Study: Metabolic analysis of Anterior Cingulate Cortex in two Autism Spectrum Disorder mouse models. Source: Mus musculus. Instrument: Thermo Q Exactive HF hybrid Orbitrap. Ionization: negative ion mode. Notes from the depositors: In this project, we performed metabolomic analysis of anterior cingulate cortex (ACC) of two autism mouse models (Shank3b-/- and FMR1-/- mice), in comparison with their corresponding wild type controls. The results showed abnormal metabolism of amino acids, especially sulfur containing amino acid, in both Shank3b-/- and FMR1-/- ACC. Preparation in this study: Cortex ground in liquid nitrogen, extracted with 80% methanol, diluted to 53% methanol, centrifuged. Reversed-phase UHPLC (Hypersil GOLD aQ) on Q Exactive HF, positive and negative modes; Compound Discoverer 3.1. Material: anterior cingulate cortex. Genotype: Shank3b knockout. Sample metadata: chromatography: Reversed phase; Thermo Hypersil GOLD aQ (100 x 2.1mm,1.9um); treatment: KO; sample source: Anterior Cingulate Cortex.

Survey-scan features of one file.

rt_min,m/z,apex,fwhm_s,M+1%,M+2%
12.69,118.3054,2.9e5,4,-,-
12.69,447.1356,2.6e5,4,19,-
12.69,229.1815,1.3e5,4,-,-
12.69,258.8654,1.2e5,71,-,-
12.69,331.2498,1.1e5,3,-,-
12.70,242.8506,2.7e5,115,-,-
12.70,316.9795,9.6e4,58,-,-
12.70,279.1244,9.5e4,6,-,-
12.70,116.9529,1.6e5,8,-,-
12.71,335.2236,6.5e5,9,22,-
12.71,341.1800,3.8e5,12,-,-
12.71,327.2185,1.4e5,7,-,-
12.73,375.0220,1.1e5,4,-,-
12.74,203.9465,8.7e5,124,-,-
12.74,115.8986,3.1e5,13,-,-
12.74,162.9313,2.5e5,119,15,-
12.74,407.2813,2.4e5,4,24,-
12.74,287.0389,2.3e5,109,-,-
12.74,160.8985,1.1e5,10,-,-
12.74,415.2648,8.1e5,6,25,-
12.74,370.2606,3.6e5,7,22,-
12.74,281.1434,1.4e5,3,-,-
12.76,325.2391,1.3e5,3,-,-
12.76,120.0129,1.1e5,6,-,-
12.77,241.1815,4.5e5,3,15,-
12.77,318.9336,2.6e5,4,17,-
12.77,228.9465,2.5e5,118,-,-
12.77,314.9398,8.0e5,4,13,101
12.77,171.0206,9.5e4,99,-,-
12.77,223.1346,9.5e4,4,-,-
12.79,160.9392,2.7e5,2,-,-
12.79,115.9232,2.5e5,3,-,-
12.79,255.1973,1.7e5,5,-,-
12.79,330.9346,1.6e5,4,-,-
12.79,304.9109,1.4e5,3,-,-
12.79,243.1971,1.4e5,3,-,-
12.79,1231.7829,1.3e5,5,-,-
12.79,332.9316,1.3e5,4,-,-
12.79,160.9720,1.2e5,18,-,-
12.79,1232.3843,1.1e5,5,-,-
